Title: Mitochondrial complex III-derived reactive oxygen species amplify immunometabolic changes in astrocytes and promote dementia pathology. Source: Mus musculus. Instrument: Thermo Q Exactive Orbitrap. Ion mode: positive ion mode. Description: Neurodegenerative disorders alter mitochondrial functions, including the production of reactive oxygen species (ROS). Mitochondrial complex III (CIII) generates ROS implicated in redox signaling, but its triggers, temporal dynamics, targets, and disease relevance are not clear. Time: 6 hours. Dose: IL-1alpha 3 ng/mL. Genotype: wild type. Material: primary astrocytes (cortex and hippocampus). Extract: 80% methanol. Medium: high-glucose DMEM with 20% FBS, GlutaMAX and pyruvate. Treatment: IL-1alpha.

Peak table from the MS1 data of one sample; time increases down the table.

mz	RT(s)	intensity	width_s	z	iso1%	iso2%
233.149	714	4.4e5	12	1	10	-
146.045	714	2.1e5	12	-	-	-
118.050	714	2.0e5	15	-	-	-
292.102	714	1.7e5	13	-	-	-
190.118	714	1.1e5	13	-	-	-
438.052	714	9.7e4	11	-	-	-
126.066	714	6.7e4	295	-	-	-
281.029	714	6.6e4	13	-	-	-
241.985	714	5.4e4	10	-	-	-
219.026	714	4.1e4	6	-	-	-
156.102	714	3.8e4	28	-	-	-
171.095	714	3.8e4	52	-	-	-
175.119	715	3.7e5	46	1	10	-
147.113	715	2.9e5	39	-	-	-
220.003	715	1.6e5	12	-	-	-
178.071	715	1.3e5	17	-	-	-
391.101	715	8.9e4	12	-	-	-
156.070	715	7.6e4	36	-	-	-
383.115	715	7.3e4	9	-	-	-
343.011	715	7.2e4	10	-	-	-
216.066	715	7.2e4	17	-	-	-
290.145	715	6.7e4	13	-	-	-
284.053	715	6.6e4	16	-	-	-
446.033	715	6.5e4	7	-	-	-
284.085	715	6.2e4	9	-	-	-
184.081	715	6.2e4	29	-	-	-
393.297	715	5.7e4	18	-	-	-
467.126	715	5.4e4	9	-	-	-
306.058	715	5.1e4	12	-	-	-
402.991	715	5.1e4	9	-	-	-
142.020	715	4.7e4	6	-	-	-
198.097	715	4.6e4	18	-	-	-
332.094	715	4.5e4	10	-	-	-
342.043	715	4.4e4	12	-	-	-
327.043	715	4.4e4	9	-	-	-
177.102	716	3.4e5	33	1	9	-
344.058	716	3.3e5	11	1	19	-
205.035	716	2.5e5	12	-	-	-
262.103	716	2.2e5	26	-	-	-
250.051	716	1.6e5	21	-	-	-
305.027	716	1.5e5	10	-	-	-
304.087	716	1.4e5	16	-	-	-
424.064	716	1.2e5	9	-	-	-
261.120	716	1.1e5	17	-	-	-
325.092	716	9.8e4	11	-	-	-
280.043	716	8.1e4	16	-	-	-
299.121	716	8.1e4	11	-	-	-
477.026	716	7.0e4	7	-	-	-
301.016	716	6.1e4	13	-	-	-
442.035	716	4.8e4	11	-	-	-
120.966	716	4.7e4	12	-	-	-
72.068	716	4.4e4	103	-	-	-
282.034	716	3.9e4	10	-	-	-
322.025	716	3.8e4	5	-	-	-
218.186	716	3.7e4	10	-	-	-
219.134	718	3.6e5	12	1	10	-
260.052	718	3.2e5	12	-	-	-
195.003	718	2.0e5	10	-	-	-
314.039	718	2.0e5	7	-	-	-
375.053	718	1.4e5	9	-	-	-
336.021	718	1.3e5	9	-	-	-
290.084	718	1.3e5	13	-	-	-
98.984	718	1.2e5	12	-	-	-
377.035	718	8.0e4	10	-	-	-
485.077	718	7.8e4	9	-	-	-
127.086	718	6.2e4	57	-	-	-
455.058	718	6.0e4	6	-	-	-
190.047	718	5.0e4	10	-	-	-
216.984	718	5.0e4	12	-	-	-
261.155	718	4.9e4	9	-	-	-
449.109	718	4.8e4	10	-	-	-
133.097	718	3.7e4	16	-	-	-
206.152	719	2.1e5	28	-	-	-
247.140	719	1.9e5	13	-	-	-
140.011	719	1.8e5	12	-	-	-
176.066	719	1.6e5	12	-	-	-
185.990	719	1.1e5	13	-	-	-
265.043	719	1.1e5	15	-	-	-
327.007	719	5.2e4	73	-	-	-
353.113	719	4.0e4	13	-	-	-
295.149	720	2.2e5	35	-	-	-
187.071	720	1.5e5	11	-	-	-
198.087	720	1.4e5	13	-	-	-
314.095	720	1.3e5	9	-	-	-
245.056	720	1.0e5	13	-	-	-
289.161	720	7.4e4	11	-	-	-
257.074	720	6.9e4	9	-	-	-
285.042	720	6.2e4	17	-	-	-
569.055	720	5.2e4	9	-	-	-
138.066	720	4.2e4	50	-	-	-
268.102	721	4.1e5	16	1	13	-
198.037	721	1.2e5	10	-	-	-
206.027	721	6.5e4	35	-	-	-
191.066	723	3.1e5	15	-	-	-
375.043	723	2.1e5	9	-	-	-
414.075	723	1.9e5	10	-	-	-
86.060	723	1.6e5	66	-	-	-
492.125	723	1.3e5	12	-	-	-
494.080	723	7.1e4	7	-	-	-
406.038	723	6.7e4	7	-	-	-
267.097	723	4.8e4	12	-	-	-
312.002	723	3.9e4	10	-	-	-
184.082	724	8.1e4	20	-	-	-
118.083	724	5.4e4	10	-	-	-
384.056	724	5.1e4	9	-	-	-
375.031	724	5.1e4	12	-	-	-
152.082	724	4.9e4	146	-	-	-
134.027	724	4.5e4	12	-	-	-
160.097	724	4.1e4	357	-	-	-
357.020	724	4.0e4	10	-	-	-
247.092	724	3.6e4	13	-	-	-
216.014	725	3.7e5	14	-	-	-
413.028	725	5.0e4	10	-	-	-
217.081	725	4.3e4	17	-	-	-
227.124	725	4.2e4	7	-	-	-
586.079	725	4.1e4	5	-	-	-
564.097	726	2.5e5	10	-	-	-
325.101	726	2.1e5	9	-	-	-
214.090	726	1.6e5	18	-	-	-
656.096	726	1.4e5	9	-	-	-
250.092	726	9.6e4	12	-	-	-
775.132	726	8.6e4	7	-	-	-
136.048	726	7.2e4	12	-	-	-
445.047	726	5.8e4	7	-	-	-
446.127	726	5.5e4	12	-	-	-
122.995	726	4.2e4	7	-	-	-
373.321	726	4.1e4	339	-	-	-
293.049	726	3.9e4	7	-	-	-
468.182	726	3.9e4	10	-	-	-
445.060	728	4.4e5	10	-	-	-
213.040	728	3.8e5	10	-	-	-
519.126	728	2.6e5	11	1	14	-
395.108	728	1.9e5	10	-	-	-
275.038	728	1.5e5	12	-	-	-
639.071	728	1.4e5	11	-	-	-
195.016	728	1.3e5	11	-	-	-
845.149	728	1.2e5	7	-	-	-
826.188	728	1.1e5	10	-	-	-
434.109	728	8.8e4	9	-	-	-
237.996	728	8.1e4	12	-	-	-
427.037	728	7.1e4	10	-	-	-
850.107	728	6.9e4	5	-	-	-
224.087	728	6.8e4	55	-	-	-
867.126	728	6.6e4	5	-	-	-
343.112	728	6.5e4	6	-	-	-
263.054	728	6.3e4	14	-	-	-
227.060	728	5.9e4	16	-	-	-
262.139	728	5.9e4	15	-	-	-
264.047	728	5.8e4	14	-	-	-
316.015	728	4.9e4	10	-	-	-
290.020	729	3.2e5	12	-	-	-
207.078	729	2.0e5	83	1	19	-
316.065	729	2.0e5	12	-	-	-
483.045	729	8.2e4	11	-	-	-
409.026	729	7.2e4	7	-	-	-
270.096	729	5.1e4	10	-	-	-
430.041	729	3.8e4	11	-	-	-
734.567	729	3.8e4	13	-	-	-
491.032	730	1.0e5	16	-	-	-
249.998	730	7.5e4	14	-	-	-
510.026	730	7.5e4	15	-	-	-
285.069	730	6.0e4	7	-	-	-
212.025	730	5.0e4	7	-	-	-
135.055	730	4.6e4	45	-	-	-
848.163	730	3.6e4	5	-	-	-
263.087	731	1.1e5	11	-	-	-
117.066	731	6.4e4	56	-	-	-
304.161	731	5.9e4	11	-	-	-
535.094	731	5.6e4	10	-	-	-
416.116	731	3.8e4	6	-	-	-
207.124	731	3.7e4	49	-	-	-
819.123	732	4.0e5	10	1	26	9
142.034	732	6.4e4	24	-	-	-
202.056	732	4.5e4	45	-	-	-
263.123	734	4.1e5	9	-	-	-
324.128	734	3.2e5	10	1	15	-
841.103	734	1.5e5	7	1	26	-
271.035	734	1.5e5	9	-	-	-
616.044	734	9.9e4	10	-	-	-
314.084	734	9.5e4	12	-	-	-
291.154	734	9.4e4	11	-	-	-
404.022	734	8.2e4	6	-	-	-
294.022	734	5.7e4	5	-	-	-
637.136	734	5.6e4	10	-	-	-
366.096	734	3.7e4	15	-	-	-
422.035	735	3.8e5	13	1	12	-
749.106	735	1.3e5	10	-	-	-
381.149	735	1.1e5	7	-	-	-
652.051	735	9.2e4	5	-	-	-
296.097	735	8.5e4	10	-	-	-
185.059	735	5.1e4	29	-	-	-
306.118	735	4.4e4	7	-	-	-
255.097	735	4.1e4	118	-	-	-
338.075	736	3.5e5	11	-	-	-
499.115	736	3.4e5	13	1	18	-
405.008	736	2.6e5	13	-	-	-
112.050	736	1.3e5	23	-	-	-
411.160	736	8.5e4	13	-	-	-
166.107	736	6.5e4	374	-	-	-
278.086	736	4.6e4	13	-	-	-
288.064	736	4.2e4	5	-	-	-
203.048	737	2.0e5	6	-	-	-
262.038	737	8.3e4	13	-	-	-
293.097	737	7.5e4	9	-	-	-
167.081	737	5.2e4	357	-	-	-
172.096	737	4.1e4	341	-	-	-
706.064	739	4.2e5	7	1	26	-
221.076	739	2.2e5	10	-	-	-
96.044	739	1.8e5	382	-	-	-
349.053	739	1.3e5	12	-	-	-
248.087	739	9.9e4	10	-	-	-
253.008	739	8.1e4	4	-	-	-
457.925	739	7.2e4	7	-	-	-
184.048	739	7.2e4	11	-	-	-
450.018	739	7.1e4	22	-	-	-
730.009	739	5.9e4	7	-	-	-
241.048	739	5.8e4	10	-	-	-
160.060	739	5.3e4	17	-	-	-
210.133	739	4.9e4	59	-	-	-
274.091	740	4.2e5	7	-	-	-
173.021	740	4.1e5	6	-	-	-
292.102	740	4.0e5	8	1	12	-
203.006	740	3.9e5	40	1	14	-
146.980	740	3.5e5	51	-	-	-
171.005	740	3.3e5	7	-	-	-
231.026	740	2.7e5	11	-	-	-
459.901	740	2.5e5	7	-	-	-
244.033	740	2.2e5	29	-	-	-
194.032	740	2.0e5	6	-	-	-
127.039	740	1.7e5	10	-	-	-
389.131	740	1.3e5	8	-	-	-
256.927	740	1.1e5	22	-	-	-
188.032	740	1.1e5	7	-	-	-
248.052	740	9.1e4	18	-	-	-
645.959	740	8.7e4	6	-	-	-
140.070	740	7.4e4	16	-	-	-
247.047	740	7.4e4	28	-	-	-
425.043	740	6.6e4	6	-	-	-
136.075	740	5.4e4	273	-	-	-
202.071	740	5.0e4	10	-	-	-
150.079	740	4.9e4	20	-	-	-
150.055	740	4.6e4	35	-	-	-
172.169	740	4.0e4	179	-	-	-
481.883	740	3.9e4	5	-	-	-
348.069	741	2.1e5	8	-	-	-
150.039	741	1.5e5	18	-	-	-
182.081	741	9.9e4	23	-	-	-
271.105	741	7.7e4	6	-	-	-
277.967	741	6.2e4	25	-	-	-
250.047	741	4.9e4	10	-	-	-
435.890	741	4.5e4	21	-	-	-
156.042	741	3.7e4	15	-	-	-
391.283	742	2.0e5	416	-	-	-
395.876	742	1.3e5	24	-	-	-
187.000	742	1.0e5	12	-	-	-
259.956	742	1.0e5	22	-	-	-
137.046	742	1.0e5	118	-	-	-
613.158	742	7.8e4	10	-	-	-
181.037	742	7.6e4	12	-	-	-
444.030	742	5.7e4	7	-	-	-
156.065	742	5.6e4	16	-	-	-
334.917	742	5.4e4	18	-	-	-
508.002	742	4.9e4	16	-	-	-
364.065	742	4.3e4	6	-	-	-
188.091	742	4.3e4	97	-	-	-
294.937	743	3.1e5	13	-	-	-
507.917	743	2.3e5	12	-	-	-
311.963	743	2.1e5	12	-	-	-
213.987	743	2.1e5	12	-	-	-
316.906	743	2.0e5	21	-	-	-
634.782	743	1.7e5	38	-	-	-
605.894	743	1.4e5	13	-	-	-
588.867	743	1.0e5	14	-	-	-
322.992	743	1.0e5	13	-	-	-
266.966	743	1.0e5	17	-	-	-
114.055	743	9.2e4	362	-	-	-
221.017	743	8.3e4	33	-	-	-
536.806	743	7.8e4	27	-	-	-
205.004	743	6.7e4	37	-	-	-
899.824	743	6.6e4	13	-	-	-
686.843	743	5.0e4	16	-	-	-
319.977	743	5.0e4	23	-	-	-
774.715	743	4.7e4	22	-	-	-
152.056	743	4.6e4	16	-	-	-
997.799	743	3.9e4	10	-	-	-
302.923	743	3.9e4	16	-	-	-
284.079	743	3.8e4	27	-	-	-
402.904	743	3.6e4	21	-	-	-
447.067	745	4.0e5	16	1	13	-
392.914	745	3.0e5	13	-	-	-
417.859	745	2.3e5	25	-	-	-
409.941	745	2.1e5	14	-	-	-
222.001	745	1.8e5	38	-	-	-
620.798	745	1.5e5	28	-	-	-
490.891	745	1.4e5	13	-	-	-
341.002	745	1.1e5	13	-	-	-
192.022	745	1.1e5	13	-	-	-
512.860	745	1.0e5	33	-	-	-
703.870	745	1.0e5	12	-	-	-
801.847	745	7.9e4	13	-	-	-
417.926	745	7.8e4	27	-	-	-
619.802	745	4.4e4	23	-	-	-
161.992	745	4.2e4	40	-	-	-
100.021	746	1.3e5	14	-	-	-
531.863	746	1.0e5	39	-	-	-
418.856	746	9.3e4	27	-	-	-
120.081	746	4.4e4	122	-	-	-
233.058	747	1.9e5	16	-	-	-
556.792	747	1.8e5	28	-	-	-
202.107	747	4.4e4	262	-	-	-
110.060	748	1.6e5	61	-	-	-
218.929	748	6.4e4	17	-	-	-
475.842	748	5.9e4	19	-	-	-
318.883	748	5.8e4	24	-	-	-
151.086	748	4.0e4	325	-	-	-
191.066	749	4.0e5	19	1	12	-
353.920	749	3.7e5	33	-	-	-
399.903	749	2.6e5	24	-	-	-
573.819	749	2.6e5	28	-	-	-
653.785	749	2.5e5	23	-	-	-
193.032	749	1.2e5	13	-	-	-
265.025	749	9.6e4	41	-	-	-
337.892	749	6.9e4	29	-	-	-
338.889	749	5.2e4	25	-	-	-
252.053	749	4.6e4	18	-	-	-
170.011	749	4.2e4	8	-	-	-
811.728	749	3.8e4	30	-	-	-
418.864	751	1.1e5	22	-	-	-
636.758	751	1.1e5	21	-	-	-
493.853	751	6.7e4	37	-	-	-
320.934	751	5.9e4	22	-	-	-
854.680	751	3.9e4	19	-	-	-
155.010	752	3.1e5	26	-	-	-
658.740	752	1.5e5	33	-	-	-
456.839	752	1.0e5	47	-	-	-
637.825	752	8.4e4	28	-	-	-
172.037	752	6.1e4	28	-	-	-
205.118	752	4.8e4	12	-	-	-
102.037	752	4.0e4	8	-	-	-
112.039	752	3.9e4	180	-	-	-
230.042	752	3.9e4	19	-	-	-
124.039	753	1.9e5	417	-	-	-
242.641	753	1.7e5	15	2	27	-
514.836	753	1.2e5	34	-	-	-
396.860	753	8.8e4	32	-	-	-
434.886	753	8.6e4	28	-	-	-
213.015	753	8.1e4	21	-	-	-
97.028	753	7.8e4	23	-	-	-
629.840	753	4.2e4	38	-	-	-
205.154	753	4.1e4	18	-	-	-
635.783	754	3.7e4	33	-	-	-
476.826	755	1.4e5	29	-	-	-
200.031	755	6.2e4	16	-	-	-
435.883	755	4.2e4	28	-	-	-
190.071	757	2.4e5	35	-	-	-
218.942	757	7.1e4	40	-	-	-
260.052	758	2.8e5	16	-	-	-
145.049	758	1.9e5	13	-	-	-
278.063	758	1.5e5	22	-	-	-
263.052	758	4.7e4	9	-	-	-
307.083	758	3.9e4	32	-	-	-
140.034	758	3.7e4	168	-	-	-
220.081	759	7.4e4	18	-	-	-
196.037	759	6.5e4	30	-	-	-
642.781	759	5.6e4	35	-	-	-
284.052	759	5.0e4	18	-	-	-
224.031	759	4.6e4	15	-	-	-
422.881	759	4.2e4	33	-	-	-
207.005	760	7.7e4	13	-	-	-
382.959	760	4.2e4	16	-	-	-
520.846	762	8.3e4	38	-	-	-
109.028	762	8.0e4	15	-	-	-
480.936	762	3.9e4	21	-	-	-
993.705	763	1.2e5	35	-	-	-
181.014	763	6.1e4	49	-	-	-
120.966	763	5.5e4	42	-	-	-
225.015	763	5.1e4	18	-	-	-
175.144	764	2.9e5	20	1	10	-
562.154	764	1.4e5	16	1	28	-
323.077	764	6.5e4	32	-	-	-
139.988	764	5.2e4	48	-	-	-
994.306	764	4.5e4	25	-	-	-
710.077	764	4.0e4	15	-	-	-
283.018	765	2.4e5	20	-	-	-
993.103	765	5.2e4	26	-	-	-
706.981	765	5.0e4	14	-	-	-
478.959	765	4.7e4	21	-	-	-
292.126	765	3.8e4	10	-	-	-
324.128	766	3.1e5	12	1	13	-
454.815	766	7.1e4	43	-	-	-
118.082	766	4.3e4	25	-	-	-
261.036	768	4.5e5	17	1	6	-
145.097	768	7.5e4	43	-	-	-
262.139	768	5.6e4	17	-	-	-
313.111	769	1.3e5	12	-	-	-
993.505	769	1.2e5	32	-	-	-
993.304	769	1.2e5	21	-	-	-
656.764	769	9.7e4	31	-	-	-
290.145	769	7.5e4	11	-	-	-
140.107	769	3.9e4	329	-	-	-
